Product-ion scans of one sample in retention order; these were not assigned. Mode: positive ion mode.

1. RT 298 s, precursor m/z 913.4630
(81.0704, 2)
(83.0497, 8)
(83.0861, 2)
(85.0653, 1)
(87.0445, 2)
(89.0238, 2)
(89.0602, 14)
(101.0600, 3)
(109.0650, 3)
(111.0443, 19)
(113.0599, 2)
(127.0754, 5)
(129.0547, 4)
(133.0858, 5)
(137.0596, 6)
(155.0701, 100)
(156.0735, 8)
(173.0807, 32)
(174.0840, 3)
(181.0857, 3)
(199.0963, 5)
(217.1068, 24)
(218.1101, 3)
(261.1330, 8)
(345.1533, 1)
(389.1800, 5)
(433.2063, 5)
(477.2322, 2)

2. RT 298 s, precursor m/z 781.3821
(83.0496, 8)
(83.0861, 2)
(89.0238, 1)
(89.0601, 8)
(99.0443, 1)
(101.0600, 3)
(109.0650, 2)
(111.0443, 17)
(113.0600, 2)
(127.0755, 5)
(129.0547, 5)
(133.0860, 3)
(137.0597, 4)
(155.0701, 100)
(156.0735, 10)
(173.0807, 33)
(174.0840, 3)
(199.0963, 4)
(217.1068, 27)
(218.1102, 3)
(261.1329, 7)
(345.1547, 2)
(389.1801, 6)
(433.2065, 5)
(434.2090, 1)
(605.2784, 2)
(649.3048, 2)
(781.3846, 2)

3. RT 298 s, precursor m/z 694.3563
(83.0496, 7)
(83.0860, 2)
(89.0601, 2)
(101.0600, 2)
(111.0443, 18)
(112.0477, 2)
(113.0601, 2)
(127.0754, 4)
(129.0546, 3)
(137.0596, 2)
(155.0701, 100)
(156.0735, 14)
(173.0807, 25)
(174.0840, 4)
(199.0963, 3)
(201.1123, 2)
(217.1068, 28)
(218.1101, 5)
(261.1328, 6)
(262.1364, 2)
(345.1538, 2)
(389.1801, 4)
(390.1831, 2)
(433.2065, 5)
(434.2097, 2)
(605.2815, 2)
(649.3054, 14)
(650.3091, 3)

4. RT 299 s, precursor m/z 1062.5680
(81.0704, 2)
(83.0496, 7)
(83.0861, 2)
(87.0445, 3)
(89.0237, 2)
(89.0602, 19)
(101.0601, 3)
(109.0650, 4)
(111.0443, 17)
(113.0599, 2)
(127.0754, 5)
(129.0546, 5)
(133.0859, 9)
(137.0596, 9)
(155.0701, 100)
(156.0735, 8)
(173.0807, 35)
(174.0840, 3)
(181.0857, 5)
(199.0963, 7)
(217.1068, 25)
(218.1102, 3)
(243.1225, 2)
(261.1329, 10)
(305.1594, 2)
(389.1800, 5)
(433.2061, 5)
(477.2328, 3)

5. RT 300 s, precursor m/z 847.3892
(84.0811, 1)
(86.0965, 1)
(111.0443, 1)
(129.1020, 1)
(155.0702, 3)
(173.0806, 1)
(200.2371, 44)
(201.2403, 2)
(217.1070, 1)
(445.1728, 1)
(524.1974, 2)
(847.3923, 100)

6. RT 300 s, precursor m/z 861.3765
(83.0497, 7)
(89.0602, 5)
(107.0706, 8)
(111.0443, 24)
(129.0547, 6)
(149.0709, 40)
(155.0701, 100)
(156.0736, 7)
(173.0809, 27)
(175.0502, 9)
(175.0868, 10)
(193.0971, 31)
(213.1017, 11)
(215.1177, 7)
(217.1069, 40)
(219.0762, 46)
(220.0795, 6)
(231.1128, 6)
(241.0970, 7)
(259.1074, 37)
(260.1108, 7)
(261.1326, 7)
(281.1133, 5)
(303.1334, 8)
(323.1134, 11)
(365.1703, 24)
(366.1744, 6)
(433.2065, 16)

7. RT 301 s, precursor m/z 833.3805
(83.0496, 10)
(101.0600, 6)
(111.0443, 45)
(112.0476, 3)
(123.0806, 4)
(127.0753, 4)
(129.0546, 16)
(147.0650, 4)
(147.0801, 2)
(149.0959, 2)
(155.0701, 100)
(156.0735, 9)
(173.0807, 41)
(174.0840, 4)
(175.0749, 5)
(185.0806, 3)
(199.0962, 4)
(217.1068, 33)
(218.1101, 3)
(221.0810, 2)
(229.1067, 12)
(261.1328, 2)
(345.1542, 3)
(389.1800, 6)
(433.2065, 9)
(434.2094, 2)
(649.3051, 3)
(833.3780, 10)

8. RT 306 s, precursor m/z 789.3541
(83.0496, 10)
(89.0602, 5)
(101.0610, 4)
(103.0768, 3)
(111.0443, 38)
(112.0490, 3)
(127.0767, 4)
(129.0547, 15)
(155.0702, 100)
(156.0736, 9)
(173.0807, 43)
(174.0865, 4)
(175.0778, 4)
(185.0832, 3)
(199.0993, 3)
(217.1067, 27)
(218.1105, 5)
(219.0796, 3)
(229.1069, 18)
(230.1132, 3)
(261.1368, 3)
(345.1548, 5)
(389.1795, 11)
(390.1911, 3)
(401.1859, 3)
(433.2074, 5)
(605.2795, 5)
(789.3510, 21)

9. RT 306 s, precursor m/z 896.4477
(83.0499, 7)
(86.0972, 3)
(88.0767, 5)
(89.0608, 5)
(101.0608, 4)
(111.0443, 36)
(129.0549, 16)
(155.0703, 100)
(156.0757, 9)
(173.0806, 46)
(185.0806, 17)
(198.1152, 3)
(217.1067, 37)
(219.0787, 9)
(229.1097, 10)
(261.1367, 3)
(273.1004, 9)
(278.6935, 3)
(345.1576, 3)
(381.4331, 3)
(389.1853, 5)
(401.1785, 25)
(402.1851, 3)
(433.2147, 16)
(434.2179, 3)
(546.1638, 3)
(617.2841, 4)
(833.3892, 4)

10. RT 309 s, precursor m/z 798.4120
(83.0497, 5)
(89.0601, 4)
(101.0602, 2)
(103.0756, 2)
(109.0653, 2)
(111.0442, 14)
(113.0599, 2)
(127.0755, 4)
(129.0546, 5)
(137.0596, 6)
(155.0701, 100)
(156.0735, 8)
(173.0807, 29)
(174.0841, 3)
(181.0860, 2)
(199.0964, 3)
(217.1068, 26)
(218.1098, 4)
(261.1328, 13)
(389.1795, 6)
(433.2067, 14)
(434.2184, 3)
(477.2327, 5)
(605.2794, 2)
(649.3070, 7)
(650.3091, 3)
(693.3318, 13)
(694.3346, 6)

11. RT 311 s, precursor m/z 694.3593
(83.0496, 7)
(83.0861, 2)
(89.0601, 3)
(101.0600, 3)
(103.0758, 2)
(111.0442, 18)
(112.0480, 2)
(113.0598, 3)
(127.0754, 5)
(129.0546, 6)
(137.0600, 2)
(155.0701, 100)
(156.0733, 15)
(173.0806, 27)
(174.0839, 4)
(199.0963, 3)
(217.1068, 23)
(218.1101, 4)
(261.1330, 6)
(262.1366, 1)
(389.1811, 3)
(401.1798, 3)
(433.2059, 4)
(434.2180, 1)
(605.2805, 3)
(649.3056, 10)
(650.3106, 4)
(694.3578, 5)

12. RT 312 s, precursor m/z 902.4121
(83.0497, 6)
(101.0602, 3)
(107.0707, 3)
(111.0442, 17)
(127.0754, 3)
(129.0548, 4)
(155.0701, 100)
(156.0735, 10)
(173.0807, 35)
(174.0867, 3)
(199.0965, 4)
(217.1068, 36)
(218.1105, 3)
(219.0762, 47)
(220.0794, 5)
(237.0866, 3)
(261.1329, 10)
(263.1022, 5)
(281.1129, 6)
(325.1395, 5)
(389.1801, 12)
(390.1833, 3)
(433.2062, 11)
(435.1740, 5)
(605.2818, 6)
(649.3051, 3)
(885.3870, 6)
(886.3878, 3)

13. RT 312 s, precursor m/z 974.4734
(83.0496, 7)
(89.0602, 5)
(107.0706, 4)
(111.0442, 17)
(127.0754, 4)
(129.0548, 5)
(155.0701, 100)
(156.0736, 9)
(173.0807, 35)
(174.0838, 3)
(199.0963, 4)
(217.1068, 44)
(218.1099, 4)
(219.0762, 39)
(220.0795, 5)
(261.1330, 9)
(263.1021, 3)
(281.1133, 6)
(325.1389, 3)
(389.1799, 7)
(433.2063, 18)
(434.2103, 4)
(435.1747, 5)
(477.2428, 3)
(649.3060, 8)
(650.3087, 3)
(929.4156, 5)
(930.4118, 2)

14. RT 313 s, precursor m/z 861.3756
(83.0496, 6)
(89.0601, 5)
(107.0704, 8)
(111.0442, 25)
(129.0546, 5)
(149.0708, 39)
(155.0701, 100)
(156.0734, 8)
(173.0807, 29)
(175.0500, 9)
(175.0864, 10)
(193.0970, 31)
(213.1019, 11)
(215.1177, 5)
(217.1067, 39)
(219.0761, 43)
(220.0794, 6)
(231.1125, 7)
(241.0966, 7)
(259.1073, 37)
(260.1107, 6)
(261.1331, 7)
(281.1127, 6)
(303.1333, 7)
(323.1133, 11)
(365.1700, 25)
(366.1732, 6)
(433.2060, 16)

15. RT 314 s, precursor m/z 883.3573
(83.0496, 4)
(83.0858, 2)
(107.0703, 2)
(111.0442, 11)
(113.0597, 2)
(127.0755, 2)
(129.0549, 3)
(149.0709, 2)
(155.0701, 63)
(173.0806, 22)
(175.0503, 2)
(199.0961, 3)
(217.1067, 24)
(219.0760, 25)
(237.0870, 2)
(261.1327, 7)
(263.1022, 3)
(281.1135, 2)
(325.1400, 2)
(345.1538, 2)
(389.1805, 8)
(433.2056, 8)
(435.1767, 2)
(605.2796, 4)
(649.3032, 2)
(709.3146, 2)
(735.3003, 2)
(883.3564, 100)

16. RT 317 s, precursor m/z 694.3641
(83.0497, 8)
(89.0602, 5)
(101.0601, 5)
(103.0756, 8)
(111.0443, 22)
(113.0609, 3)
(127.0757, 4)
(129.0548, 8)
(133.0875, 3)
(149.0711, 4)
(155.0702, 100)
(156.0734, 8)
(173.0808, 36)
(174.0846, 4)
(199.0989, 4)
(208.1045, 3)
(217.1068, 36)
(218.1107, 4)
(219.0793, 3)
(261.1327, 5)
(389.1812, 6)
(433.2069, 5)
(605.2770, 4)
(633.3150, 5)
(649.3062, 33)
(650.3128, 9)
(651.3247, 3)
(694.3657, 11)

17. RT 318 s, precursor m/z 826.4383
(83.0496, 8)
(89.0601, 14)
(101.0600, 8)
(103.0767, 4)
(111.0442, 25)
(127.0765, 5)
(129.0546, 11)
(133.0862, 6)
(137.0612, 5)
(147.0665, 3)
(149.0721, 2)
(155.0701, 100)
(156.0731, 9)
(173.0807, 60)
(174.0843, 6)
(199.0989, 5)
(201.1150, 3)
(217.1069, 29)
(218.1130, 4)
(227.1276, 8)
(261.1327, 11)
(345.1579, 4)
(389.1811, 7)
(433.2150, 4)
(589.2945, 3)
(677.3482, 3)
(809.4136, 9)
(810.4326, 4)

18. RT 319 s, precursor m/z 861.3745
(83.0503, 7)
(89.0609, 8)
(103.0766, 5)
(107.0717, 7)
(111.0442, 24)
(129.0562, 6)
(149.0709, 39)
(155.0701, 100)
(156.0738, 9)
(173.0809, 31)
(175.0528, 8)
(175.0868, 9)
(193.0973, 30)
(194.1030, 5)
(213.1052, 9)
(217.1067, 39)
(219.0762, 45)
(231.1157, 7)
(241.0997, 6)
(259.1075, 34)
(260.1149, 8)
(261.1332, 11)
(303.1385, 6)
(323.1129, 11)
(365.1703, 24)
(367.1439, 5)
(433.2066, 15)
(717.2792, 6)

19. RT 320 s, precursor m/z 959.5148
(83.0496, 8)
(89.0601, 5)
(101.0600, 8)
(111.0442, 28)
(123.0805, 45)
(124.0838, 4)
(127.0753, 4)
(129.0546, 12)
(149.0708, 26)
(155.0701, 100)
(156.0734, 9)
(173.0807, 66)
(174.0840, 6)
(199.0961, 4)
(217.1067, 38)
(218.1103, 4)
(227.1272, 7)
(245.1382, 5)
(261.1328, 4)
(271.1435, 22)
(327.2060, 19)
(328.2086, 4)
(345.1537, 5)
(389.1800, 10)
(433.2057, 6)
(561.2523, 4)
(633.3107, 40)
(634.3147, 14)

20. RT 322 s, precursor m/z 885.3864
(83.0496, 7)
(89.0602, 2)
(101.0600, 2)
(107.0705, 3)
(111.0442, 18)
(127.0753, 4)
(129.0546, 5)
(155.0701, 100)
(156.0735, 8)
(173.0807, 35)
(174.0840, 3)
(175.0501, 3)
(199.0961, 4)
(217.1068, 34)
(218.1101, 4)
(219.0761, 46)
(220.0793, 6)
(237.0866, 3)
(261.1328, 9)
(263.1022, 4)
(281.1124, 5)
(325.1389, 7)
(389.1798, 10)
(390.1837, 2)
(433.2061, 9)
(434.2090, 2)
(435.1746, 5)
(605.2794, 4)

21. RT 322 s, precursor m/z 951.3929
(111.0458, 1)
(149.0728, 1)
(155.0703, 2)
(173.0823, 1)
(219.0772, 1)
(486.1921, 1)
(907.4114, 2)
(908.4218, 1)
(951.3931, 100)

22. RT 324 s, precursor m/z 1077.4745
(83.0496, 7)
(89.0601, 4)
(107.0705, 5)
(111.0442, 23)
(127.0754, 5)
(129.0547, 6)
(149.0708, 31)
(155.0701, 100)
(156.0736, 8)
(173.0807, 28)
(175.0502, 7)
(175.0867, 8)
(193.0970, 25)
(199.0963, 4)
(213.1019, 11)
(215.1176, 5)
(217.1068, 31)
(219.0762, 38)
(231.1124, 6)
(241.0968, 6)
(259.1074, 30)
(260.1107, 4)
(261.1333, 6)
(303.1333, 5)
(323.1131, 6)
(365.1702, 14)
(389.1806, 4)
(433.2064, 9)

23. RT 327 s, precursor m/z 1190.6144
(81.0704, 2)
(83.0496, 7)
(83.0860, 2)
(87.0445, 2)
(89.0601, 11)
(101.0600, 2)
(109.0650, 3)
(111.0442, 17)
(111.0805, 1)
(113.0599, 3)
(127.0754, 5)
(129.0546, 5)
(133.0859, 5)
(137.0596, 7)
(153.0909, 1)
(155.0701, 100)
(156.0734, 8)
(173.0807, 32)
(174.0840, 3)
(181.0857, 3)
(199.0962, 5)
(217.1068, 22)
(218.1100, 2)
(261.1329, 7)
(345.1541, 1)
(389.1802, 4)
(433.2062, 4)
(477.2322, 1)

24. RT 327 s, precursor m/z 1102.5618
(81.0704, 2)
(83.0497, 7)
(83.0860, 1)
(89.0238, 2)
(89.0601, 9)
(101.0600, 3)
(109.0650, 3)
(111.0442, 18)
(113.0599, 2)
(127.0754, 5)
(129.0547, 5)
(133.0859, 4)
(137.0596, 6)
(155.0701, 100)
(156.0735, 8)
(173.0807, 31)
(174.0840, 2)
(181.0857, 3)
(199.0962, 5)
(217.1068, 23)
(218.1104, 2)
(261.1329, 6)
(305.1593, 2)
(345.1536, 2)
(389.1801, 5)
(433.2062, 5)
(477.2326, 2)
(649.3060, 1)

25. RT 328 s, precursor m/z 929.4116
(83.0497, 6)
(89.0602, 3)
(101.0602, 2)
(107.0706, 4)
(111.0443, 18)
(113.0600, 2)
(127.0753, 4)
(129.0545, 5)
(155.0701, 100)
(156.0735, 12)
(173.0807, 28)
(174.0842, 3)
(199.0963, 4)
(201.0651, 2)
(217.1068, 34)
(218.1103, 5)
(219.0761, 40)
(220.0793, 5)
(261.1328, 7)
(263.1030, 2)
(281.1132, 5)
(325.1387, 5)
(347.1608, 2)
(389.1803, 5)
(433.2064, 14)
(434.2097, 3)
(435.1712, 3)
(649.3060, 4)

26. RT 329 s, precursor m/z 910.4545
(83.0496, 7)
(83.0860, 1)
(89.0238, 1)
(101.0601, 2)
(111.0442, 17)
(111.0805, 1)
(112.0475, 1)
(113.0599, 2)
(127.0754, 4)
(129.0546, 3)
(137.0597, 2)
(155.0701, 100)
(156.0735, 11)
(173.0807, 24)
(174.0841, 3)
(199.0962, 3)
(217.1068, 21)
(218.1102, 3)
(261.1329, 4)
(345.1541, 1)
(389.1799, 4)
(390.1832, 1)
(433.2060, 6)
(434.2095, 1)
(821.3792, 1)
(865.4044, 7)
(866.4071, 2)
(910.4470, 2)

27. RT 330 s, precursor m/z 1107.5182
(77.9077, 1)
(83.0498, 1)
(91.9293, 1)
(111.0449, 1)
(155.0703, 8)
(156.0752, 1)
(173.0814, 2)
(200.2399, 6)
(217.1100, 1)
(242.2878, 7)
(243.2887, 1)
(256.0562, 1)
(480.2328, 1)
(692.9666, 1)
(1107.5176, 100)

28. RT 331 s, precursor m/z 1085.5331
(83.0496, 8)
(83.0862, 2)
(89.0601, 7)
(101.0601, 4)
(109.0651, 2)
(111.0442, 20)
(112.0475, 2)
(113.0598, 2)
(127.0754, 5)
(129.0546, 7)
(133.0859, 3)
(137.0597, 4)
(155.0701, 100)
(156.0735, 8)
(173.0807, 32)
(174.0842, 3)
(181.0858, 2)
(185.0807, 3)
(199.0962, 4)
(217.1068, 24)
(218.1101, 3)
(261.1328, 6)
(345.1543, 2)
(389.1802, 6)
(401.1804, 3)
(433.2061, 7)
(434.2104, 2)
(649.3091, 2)

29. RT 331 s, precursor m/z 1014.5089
(83.0497, 8)
(83.0860, 2)
(89.0237, 1)
(89.0602, 6)
(101.0601, 2)
(109.0651, 2)
(111.0443, 16)
(113.0599, 2)
(127.0753, 5)
(129.0547, 4)
(133.0859, 2)
(137.0596, 4)
(155.0701, 100)
(156.0735, 9)
(173.0807, 30)
(174.0840, 2)
(181.0854, 2)
(199.0965, 4)
(217.1068, 24)
(218.1099, 2)
(261.1328, 5)
(345.1540, 2)
(389.1802, 6)
(433.2062, 5)
(434.2098, 1)
(649.3067, 2)
(997.4811, 3)
(998.4865, 2)

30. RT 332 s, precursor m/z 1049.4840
(83.0496, 10)
(101.0600, 5)
(111.0443, 38)
(112.0476, 2)
(113.0600, 2)
(123.0806, 3)
(127.0755, 4)
(129.0546, 12)
(147.0650, 3)
(147.0802, 3)
(149.0959, 2)
(155.0701, 100)
(156.0735, 8)
(173.0807, 34)
(174.0842, 2)
(175.0749, 5)
(185.0803, 2)
(199.0962, 4)
(217.1068, 27)
(218.1100, 3)
(219.1007, 2)
(229.1067, 9)
(247.0961, 2)
(261.1331, 2)
(389.1798, 6)
(433.2064, 7)
(649.3041, 2)
(1049.4789, 2)

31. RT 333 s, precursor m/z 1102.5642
(81.0708, 1)
(83.0497, 8)
(83.0866, 1)
(89.0603, 8)
(101.0611, 3)
(109.0661, 3)
(111.0443, 15)
(113.0610, 3)
(127.0752, 5)
(129.0547, 4)
(133.0874, 3)
(137.0598, 5)
(155.0702, 100)
(156.0738, 8)
(173.0808, 32)
(174.0854, 2)
(181.0879, 3)
(199.0965, 5)
(217.1069, 22)
(218.1133, 3)
(261.1331, 7)
(389.1800, 7)
(433.2071, 6)
(649.3129, 2)

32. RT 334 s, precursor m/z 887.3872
(155.0722, 1)
(887.3874, 100)

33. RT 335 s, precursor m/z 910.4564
(83.0497, 7)
(83.0861, 2)
(89.0602, 1)
(101.0601, 2)
(111.0443, 16)
(112.0477, 2)
(113.0599, 2)
(127.0754, 5)
(129.0547, 5)
(137.0594, 2)
(155.0701, 100)
(156.0735, 12)
(173.0808, 23)
(174.0842, 3)
(199.0964, 3)
(217.1068, 23)
(218.1103, 3)
(261.1331, 4)
(345.1544, 1)
(389.1804, 5)
(390.1851, 1)
(433.2063, 7)
(434.2111, 2)
(649.3083, 1)
(821.3808, 1)
(865.4055, 9)
(866.4102, 3)
(910.4561, 2)

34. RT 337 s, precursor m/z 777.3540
(83.0497, 8)
(89.0601, 3)
(99.0456, 2)
(101.0600, 4)
(111.0443, 22)
(113.0610, 2)
(127.0754, 6)
(129.0547, 7)
(129.0908, 6)
(137.0615, 2)
(149.0711, 7)
(155.0701, 100)
(156.0735, 9)
(173.0808, 41)
(174.0840, 4)
(193.0970, 4)
(199.0963, 4)
(208.1044, 3)
(217.1069, 27)
(218.1102, 4)
(219.0762, 6)
(259.1117, 3)
(261.1325, 4)
(345.1594, 3)
(389.1803, 9)
(390.1906, 2)
(433.2083, 6)
(452.1890, 2)

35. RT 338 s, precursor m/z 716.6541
(83.0503, 11)
(87.0449, 4)
(89.0610, 14)
(101.0607, 4)
(103.0757, 32)
(111.0443, 30)
(113.0606, 4)
(127.0766, 5)
(129.0556, 9)
(133.0872, 11)
(147.1031, 4)
(149.0711, 24)
(155.0701, 100)
(156.0755, 12)
(173.0810, 34)
(175.0873, 4)
(193.0988, 5)
(208.1025, 4)
(217.1100, 20)
(218.1128, 5)
(219.0797, 14)
(220.0819, 5)
(261.1369, 3)
(268.9819, 5)
(270.3175, 8)
(273.0693, 3)
(344.9796, 4)
(531.2488, 4)

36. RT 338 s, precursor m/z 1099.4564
(83.0505, 7)
(111.0443, 15)
(127.0767, 6)
(129.0555, 3)
(149.0718, 2)
(150.8312, 1)
(155.0701, 96)
(173.0806, 28)
(175.0515, 2)
(193.0991, 2)
(196.8262, 2)
(199.0981, 2)
(217.1068, 27)
(219.0760, 30)
(259.1102, 2)
(261.1367, 6)
(263.1062, 3)
(325.1442, 3)
(389.1864, 8)
(433.2058, 11)
(435.1817, 5)
(530.2734, 2)
(605.2967, 2)
(682.3460, 2)
(865.4133, 2)
(984.3356, 2)
(1099.4563, 100)

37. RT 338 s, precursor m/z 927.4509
(83.0496, 6)
(83.0861, 2)
(85.0661, 1)
(101.0600, 3)
(111.0443, 17)
(113.0599, 2)
(127.0755, 4)
(129.0546, 5)
(137.0597, 2)
(155.0702, 100)
(156.0735, 11)
(173.0808, 29)
(174.0866, 3)
(199.0963, 5)
(217.1069, 29)
(218.1103, 3)
(219.0770, 2)
(261.1330, 7)
(345.1552, 2)
(389.1802, 8)
(390.1840, 2)
(433.2069, 13)
(434.2097, 3)
(477.2325, 3)
(605.2797, 2)
(649.3053, 4)
(650.3203, 2)
(865.4242, 2)

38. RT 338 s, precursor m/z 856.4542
(83.0497, 5)
(85.0654, 4)
(89.0610, 3)
(101.0611, 2)
(111.0444, 15)
(127.0755, 4)
(129.0545, 4)
(129.0911, 59)
(130.0943, 4)
(155.0702, 100)
(156.0736, 8)
(173.0808, 25)
(174.0837, 3)
(191.1279, 4)
(199.0995, 2)
(217.1069, 40)
(218.1103, 5)
(261.1329, 10)
(345.1902, 10)
(346.2006, 2)
(389.1811, 7)
(433.2065, 34)
(434.2101, 11)
(477.2397, 2)
(561.2896, 4)
(562.3029, 2)
(649.3057, 11)
(650.3108, 5)

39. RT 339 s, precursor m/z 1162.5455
(83.0497, 7)
(89.0600, 2)
(101.0601, 2)
(107.0704, 2)
(111.0443, 19)
(113.0598, 2)
(127.0754, 4)
(129.0547, 4)
(155.0701, 100)
(156.0735, 7)
(173.0808, 25)
(174.0842, 2)
(175.0502, 2)
(199.0963, 4)
(217.1069, 26)
(218.1105, 3)
(219.0762, 34)
(220.0795, 4)
(251.0799, 2)
(261.1331, 7)
(263.1021, 3)
(281.1129, 4)
(325.1392, 3)
(389.1803, 5)
(433.2065, 11)
(434.2098, 3)
(435.1743, 3)
(649.3063, 5)

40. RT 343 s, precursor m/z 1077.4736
(83.0497, 7)
(89.0602, 4)
(107.0705, 5)
(111.0442, 20)
(127.0756, 4)
(129.0549, 5)
(149.0708, 32)
(155.0701, 100)
(156.0733, 7)
(173.0808, 27)
(175.0504, 7)
(175.0867, 8)
(193.0970, 23)
(213.1020, 10)
(215.1179, 4)
(217.1069, 31)
(219.0762, 34)
(231.1125, 8)
(241.0967, 6)
(259.1075, 35)
(260.1106, 4)
(261.1335, 6)
(303.1333, 7)
(323.1135, 9)
(365.1702, 16)
(367.1399, 4)
(389.1804, 4)
(433.2060, 11)

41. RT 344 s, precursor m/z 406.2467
(83.0496, 4)
(83.0860, 2)
(85.0653, 5)
(111.0443, 6)
(113.0599, 2)
(127.0754, 4)
(129.0548, 2)
(129.0910, 56)
(130.0943, 4)
(155.0701, 100)
(156.0735, 10)
(173.0807, 7)
(199.0968, 1)
(217.1068, 13)
(218.1101, 2)
(261.1330, 2)
(301.1635, 4)
(345.1902, 48)
(346.1937, 12)
(389.1800, 14)
(390.1831, 3)

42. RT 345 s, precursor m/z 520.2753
(83.0496, 5)
(86.0969, 11)
(103.0757, 7)
(111.0443, 8)
(113.0599, 3)
(123.0806, 5)
(123.0917, 4)
(124.9998, 5)
(127.0754, 3)
(149.0711, 3)
(155.0701, 73)
(156.0736, 8)
(167.1177, 6)
(173.0808, 10)
(181.0858, 3)
(184.0732, 100)
(185.0770, 6)
(199.0961, 4)
(217.1067, 8)
(225.0421, 3)
(243.1222, 2)
(261.1330, 3)
(337.2733, 10)
(389.1800, 5)
(415.1962, 4)
(433.2064, 6)
(459.2218, 18)
(460.2254, 6)

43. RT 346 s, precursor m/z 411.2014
(89.0605, 1)
(103.0761, 1)
(111.0450, 1)
(123.0812, 1)
(133.0862, 1)
(155.0703, 2)
(173.0824, 1)
(192.0759, 2)
(411.2028, 100)

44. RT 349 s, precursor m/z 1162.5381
(83.0496, 6)
(89.0601, 2)
(101.0600, 2)
(107.0705, 3)
(111.0442, 17)
(127.0754, 4)
(129.0546, 5)
(155.0701, 100)
(156.0734, 8)
(173.0807, 26)
(174.0840, 2)
(199.0962, 4)
(217.1068, 32)
(218.1102, 3)
(219.0761, 39)
(220.0794, 5)
(261.1328, 7)
(263.1022, 4)
(281.1128, 5)
(325.1388, 5)
(347.1596, 2)
(389.1801, 5)
(433.2062, 12)
(434.2090, 3)
(435.1744, 4)
(477.2317, 2)
(649.3060, 6)
(650.3086, 2)

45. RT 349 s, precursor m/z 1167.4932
(83.0500, 1)
(89.0610, 1)
(93.9055, 1)
(99.0447, 1)
(111.0445, 2)
(155.0704, 12)
(156.0742, 5)
(173.0817, 4)
(174.0868, 1)
(217.1080, 5)
(219.0775, 5)
(220.0806, 1)
(228.8242, 1)
(267.0500, 1)
(314.0882, 1)
(314.1354, 1)
(375.4159, 1)
(391.0844, 1)
(593.7426, 2)
(620.6163, 1)
(777.1000, 1)
(1167.4926, 100)

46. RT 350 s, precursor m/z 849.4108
(83.0497, 9)
(83.0860, 1)
(89.0238, 2)
(101.0600, 6)
(111.0443, 29)
(112.0476, 2)
(113.0599, 2)
(127.0754, 5)
(129.0546, 7)
(137.0597, 1)
(147.0648, 1)
(155.0701, 100)
(156.0735, 8)
(173.0807, 43)
(174.0841, 4)
(183.1013, 2)
(199.0963, 3)
(217.1068, 24)
(218.1101, 3)
(227.1275, 4)
(245.1380, 2)
(261.1328, 2)
(345.1538, 3)
(389.1801, 7)
(390.1833, 2)
(433.2065, 4)
(849.4105, 3)

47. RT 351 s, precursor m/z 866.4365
(83.0496, 8)
(83.0860, 1)
(89.0237, 1)
(101.0600, 5)
(111.0443, 27)
(112.0476, 2)
(113.0598, 2)
(127.0754, 4)
(129.0546, 7)
(155.0701, 100)
(156.0735, 9)
(173.0807, 42)
(174.0841, 4)
(183.1013, 2)
(199.0963, 3)
(217.1068, 27)
(218.1101, 3)
(227.1275, 4)
(245.1380, 2)
(261.1331, 2)
(345.1537, 3)
(389.1801, 8)
(390.1834, 2)
(417.2110, 1)
(433.2066, 4)
(805.3815, 2)
(849.4102, 12)
(850.4125, 7)

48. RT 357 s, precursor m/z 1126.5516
(83.0497, 8)
(83.0860, 1)
(89.0239, 1)
(101.0600, 2)
(109.0650, 1)
(111.0443, 16)
(112.0477, 1)
(113.0599, 2)
(127.0754, 5)
(129.0546, 5)
(137.0596, 2)
(155.0701, 100)
(156.0735, 10)
(173.0807, 21)
(174.0840, 2)
(175.0746, 1)
(199.0963, 3)
(217.1068, 19)
(218.1101, 2)
(261.1328, 3)
(345.1544, 1)
(389.1801, 4)
(433.2064, 4)
(434.2111, 1)
(649.3066, 1)
(1081.5061, 2)

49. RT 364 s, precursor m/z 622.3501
(87.0445, 3)
(89.0602, 7)
(95.0162, 3)
(103.0757, 100)
(104.0790, 5)
(111.0443, 6)
(133.0859, 4)
(147.0470, 7)
(147.1015, 27)
(148.1047, 2)
(155.0702, 28)
(169.0345, 7)
(173.0808, 10)
(183.0502, 8)
(191.0733, 3)
(195.0502, 28)
(196.0507, 4)
(208.1020, 2)
(209.0659, 2)
(217.1068, 13)
(221.0658, 9)
(223.0634, 3)
(225.0425, 8)
(237.0789, 8)
(255.0896, 3)
(265.0919, 4)
(605.2796, 7)
(606.2839, 3)

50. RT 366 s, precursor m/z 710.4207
(87.0445, 3)
(89.0602, 46)
(103.0757, 100)
(104.0790, 6)
(111.0442, 5)
(123.0806, 9)
(133.0859, 35)
(134.0890, 3)
(147.0472, 4)
(147.1014, 39)
(148.1047, 3)
(155.0701, 18)
(173.0807, 6)
(177.1120, 11)
(208.1013, 2)
(217.1068, 4)
(219.0761, 15)
(221.1385, 2)
(237.0788, 3)
(253.1637, 2)
(341.1492, 3)
(341.2165, 39)
(342.2200, 7)
(397.2117, 70)
(398.2148, 20)
(399.2169, 2)
(441.2375, 4)
(447.3475, 2)

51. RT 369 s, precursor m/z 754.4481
(83.0497, 8)
(89.0602, 34)
(103.0757, 53)
(111.0443, 21)
(123.0806, 6)
(127.0755, 5)
(129.0546, 6)
(133.0859, 25)
(147.1015, 21)
(149.0709, 17)
(155.0702, 100)
(156.0736, 8)
(173.0808, 28)
(175.0865, 5)
(177.1120, 7)
(193.0970, 9)
(208.1017, 11)
(217.1068, 24)
(219.0762, 23)
(259.1074, 7)
(261.1330, 7)
(270.3152, 20)
(365.1700, 4)
(385.2427, 19)
(389.1799, 6)
(397.2118, 45)
(398.2151, 12)
(433.2066, 5)

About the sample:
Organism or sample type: Homo sapiens
Instrument: Q Exactive
Preparation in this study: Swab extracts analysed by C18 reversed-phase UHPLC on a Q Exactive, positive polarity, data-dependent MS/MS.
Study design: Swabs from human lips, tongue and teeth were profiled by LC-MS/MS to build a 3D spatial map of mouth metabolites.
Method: C18 RP-UHPLC, Q Exactive, positive mode
Material: mouth swab
Project: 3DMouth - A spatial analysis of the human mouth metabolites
